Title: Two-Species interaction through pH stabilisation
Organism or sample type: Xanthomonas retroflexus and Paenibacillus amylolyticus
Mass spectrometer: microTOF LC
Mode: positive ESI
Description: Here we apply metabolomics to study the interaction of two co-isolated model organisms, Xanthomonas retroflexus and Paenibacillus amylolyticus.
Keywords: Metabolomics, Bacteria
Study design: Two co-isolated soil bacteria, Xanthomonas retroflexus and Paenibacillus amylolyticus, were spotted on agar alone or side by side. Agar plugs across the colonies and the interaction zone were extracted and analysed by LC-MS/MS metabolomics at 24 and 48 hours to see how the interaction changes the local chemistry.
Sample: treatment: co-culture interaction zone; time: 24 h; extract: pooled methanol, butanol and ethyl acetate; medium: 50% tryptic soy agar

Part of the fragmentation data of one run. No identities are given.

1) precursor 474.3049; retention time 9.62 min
{"peak_list": [[174.0353,34],[250.0649,332],[251.0536,109],[306.1271,622],[307.1181,151],[308.1174,35],[362.1878,1000],[363.1876,285],[364.1843,41],[418.2517,82],[419.2490,38]]}

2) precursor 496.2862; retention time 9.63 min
{"peak_list": [[307.1233,62],[363.1853,111],[364.1920,99],[420.2534,43],[496.2935,1000]]}

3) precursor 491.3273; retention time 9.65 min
{"peak_list": [[250.0652,91],[251.0500,96],[267.0276,132],[268.0267,44],[306.1247,315],[307.1131,116],[323.0859,140],[362.1867,1000],[363.1832,294],[364.1820,76],[379.1508,50],[418.2488,257],[419.2487,121],[474.3093,70]]}

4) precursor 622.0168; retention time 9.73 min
{"peak_list": [[175.1133,283],[287.9453,167],[289.9431,183],[331.9525,187],[363.2700,682],[364.2673,250],[381.2785,1000],[382.2795,186],[393.9716,438],[413.9817,189],[455.9902,197],[475.9915,231],[477.9897,447],[540.0116,881],[541.0098,273],[558.0195,229]]}

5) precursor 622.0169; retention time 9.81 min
{"peak_list": [[331.9539,260],[393.9733,369],[413.9777,190],[477.9898,488],[540.0084,1000],[558.0113,380]]}

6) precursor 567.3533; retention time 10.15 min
{"peak_list": [[142.0806,36],[157.1029,298],[219.1746,352],[236.1226,38],[251.1451,264],[307.2073,363],[308.2088,77],[310.3124,44],[363.2701,1000],[364.2708,127],[513.3739,73]]}

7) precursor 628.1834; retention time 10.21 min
{"peak_list": [[201.0895,109],[207.0371,114],[219.1035,215],[219.1785,127],[223.0645,408],[225.0468,363],[267.0008,252],[275.1652,144],[281.0519,204],[282.0531,95],[285.0100,385],[299.0638,467],[300.0677,112],[341.0182,132],[355.0691,1000],[356.0735,316],[357.0661,224],[359.0280,246]]}

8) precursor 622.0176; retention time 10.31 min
{"peak_list": [[219.1773,345],[267.1411,226],[289.9415,160],[323.2024,444],[331.9513,180],[351.9608,161],[363.2697,220],[393.9685,342],[415.9703,199],[455.9887,202],[476.0023,277],[477.9848,478],[529.3738,420],[530.3701,152],[540.0060,1000],[558.0123,364],[585.4247,738],[586.4310,264]]}

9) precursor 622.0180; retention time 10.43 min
{"peak_list": [[269.9385,183],[289.9469,129],[393.9686,237],[415.9770,166],[475.9889,205],[477.9841,207],[540.0060,1000],[558.0163,288]]}

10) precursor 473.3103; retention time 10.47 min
{"peak_list": [[249.0697,199],[250.0730,51],[305.1317,505],[306.1348,100],[361.1935,1000],[362.1959,241],[417.2526,114],[418.2571,41]]}

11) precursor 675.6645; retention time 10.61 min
{"peak_list": [[97.1014,38],[109.1035,38],[111.1130,50],[114.0946,60],[121.1034,52],[135.1197,58],[149.1344,60],[240.2348,47],[254.2505,48],[268.2648,54],[282.2794,45],[303.3048,245],[304.3091,56],[321.3159,372],[322.3207,81],[338.3434,1000],[339.3458,244],[340.3500,38]]}

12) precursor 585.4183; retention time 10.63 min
{"peak_list": [[163.1136,69],[173.0965,70],[203.1422,108],[219.1752,1000],[220.1767,155],[249.1291,275],[267.1390,96],[291.1726,57],[305.1906,516],[306.1952,114],[323.2032,97],[379.2650,90],[399.2349,50],[454.2905,60],[455.2946,107],[511.3537,118]]}

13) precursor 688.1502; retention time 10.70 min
{"peak_list": [[223.0670,547],[225.0453,424],[281.0526,408],[299.0623,870],[326.9650,231],[344.9776,367],[355.0688,418],[359.0317,324],[400.9838,756],[401.9872,320],[402.9786,211],[415.0375,905],[416.0382,291],[418.9949,1000],[419.9948,311],[420.9936,245],[475.0027,272],[489.0550,378]]}

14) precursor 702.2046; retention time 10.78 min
{"peak_list": [[223.0657,293],[224.0651,55],[225.0467,186],[267.0013,135],[281.0531,177],[285.0111,230],[299.0626,392],[300.0649,104],[341.0184,186],[342.0178,58],[355.0716,1000],[356.0718,279],[357.0683,149],[359.0298,348],[360.0291,110],[361.0266,56],[371.1016,86],[429.0894,102]]}

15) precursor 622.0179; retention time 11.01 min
{"peak_list": [[331.9558,173],[393.9696,203],[413.9762,133],[415.9726,194],[449.2223,224],[455.1901,268],[455.9847,182],[475.9886,174],[477.9858,184],[511.2620,258],[540.0057,1000],[558.0092,276],[583.3354,425]]}

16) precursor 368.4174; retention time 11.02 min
{"peak_list": [[126.0960,244],[144.1024,297],[182.1541,391],[200.1658,1000],[201.1684,197],[284.2950,615]]}

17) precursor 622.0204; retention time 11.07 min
{"peak_list": [[289.9479,173],[331.9550,296],[393.9745,342],[413.9777,281],[455.9829,346],[475.9911,322],[477.9846,410],[540.0103,1000],[558.0164,238]]}

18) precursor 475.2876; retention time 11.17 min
{"peak_list": [[251.0484,860],[252.0514,104],[307.1105,1000],[308.1174,142],[363.1738,571],[364.1770,150],[365.1805,31]]}

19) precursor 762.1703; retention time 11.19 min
{"peak_list": [[149.0461,214],[223.0656,408],[225.0454,363],[239.0963,224],[281.0534,297],[299.0632,651],[355.0693,641],[356.0723,223],[359.0293,214],[400.9827,793],[401.9857,288],[415.0359,426],[418.9937,1000],[419.9924,238],[475.0017,485],[476.0014,209],[489.0519,492],[490.0554,239]]}

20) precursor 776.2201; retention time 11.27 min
{"peak_list": [[223.0673,272],[225.0459,130],[267.0001,64],[281.0513,186],[285.0113,209],[299.0618,348],[300.0634,94],[341.0172,167],[342.0199,89],[355.0703,1000],[356.0741,246],[357.0678,190],[359.0294,339],[360.0327,94],[361.0242,70],[371.1042,139],[373.0816,64],[429.0869,151]]}

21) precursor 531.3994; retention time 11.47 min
{"peak_list": [[105.0024,1000],[177.0250,113],[273.1873,56],[345.2086,135],[346.2147,56],[529.4509,51]]}

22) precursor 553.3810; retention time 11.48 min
{"peak_list": [[263.2011,64],[313.1825,1000],[314.1837,265],[315.1854,41]]}

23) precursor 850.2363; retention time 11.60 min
{"peak_list": [[223.0654,142],[225.0477,77],[267.0022,88],[281.0534,153],[285.0108,145],[297.0838,57],[299.0632,262],[300.0653,57],[341.0200,136],[355.0705,1000],[356.0713,320],[357.0699,156],[359.0298,269],[360.0291,78],[371.1018,137],[415.0360,53],[429.0891,154],[430.0865,56]]}

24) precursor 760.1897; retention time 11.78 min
{"peak_list": [[207.0321,86],[223.0655,518],[224.0662,108],[225.0460,367],[266.9993,119],[281.0547,248],[285.0115,269],[286.0145,83],[299.0626,573],[300.0653,133],[301.0617,62],[341.0204,140],[355.0707,1000],[356.0711,226],[357.0678,144],[359.0302,152],[371.1061,88],[429.0851,98]]}

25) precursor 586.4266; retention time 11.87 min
{"peak_list": [[306.1266,78],[362.1929,148],[418.2534,359],[419.2549,87],[474.3144,1000],[475.3170,371],[476.3249,54],[530.3757,281],[531.3773,117]]}

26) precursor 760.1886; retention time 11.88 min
{"peak_list": [[223.0674,422],[224.0656,86],[225.0476,348],[267.0006,129],[281.0543,310],[282.0524,133],[285.0137,185],[297.0825,71],[299.0640,661],[300.0660,232],[341.0175,144],[355.0715,1000],[356.0725,374],[357.0704,173],[359.0327,131],[360.0313,70],[371.1027,114],[429.0926,124]]}

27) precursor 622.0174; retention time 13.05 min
{"peak_list": [[393.9770,340],[413.9739,263],[455.9832,322],[475.9932,287],[477.9851,555],[540.0077,1000],[541.0034,292],[558.0227,441]]}

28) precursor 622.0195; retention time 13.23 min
{"peak_list": [[247.9348,114],[269.9398,111],[289.9553,124],[290.9319,110],[331.9568,282],[351.9661,165],[393.9709,265],[413.9802,295],[415.9760,161],[455.9858,226],[457.9833,131],[475.9952,170],[477.9871,560],[540.0087,1000],[541.0154,114],[558.0205,415]]}

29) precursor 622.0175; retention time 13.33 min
{"peak_list": [[245.9356,117],[267.9455,108],[269.9390,146],[274.9341,89],[287.9484,90],[289.9453,142],[329.9597,86],[331.9551,184],[351.9638,189],[393.9717,307],[413.9747,275],[415.9730,155],[455.9878,215],[475.9961,282],[477.9899,457],[540.0067,1000],[541.0101,157],[558.0182,361]]}
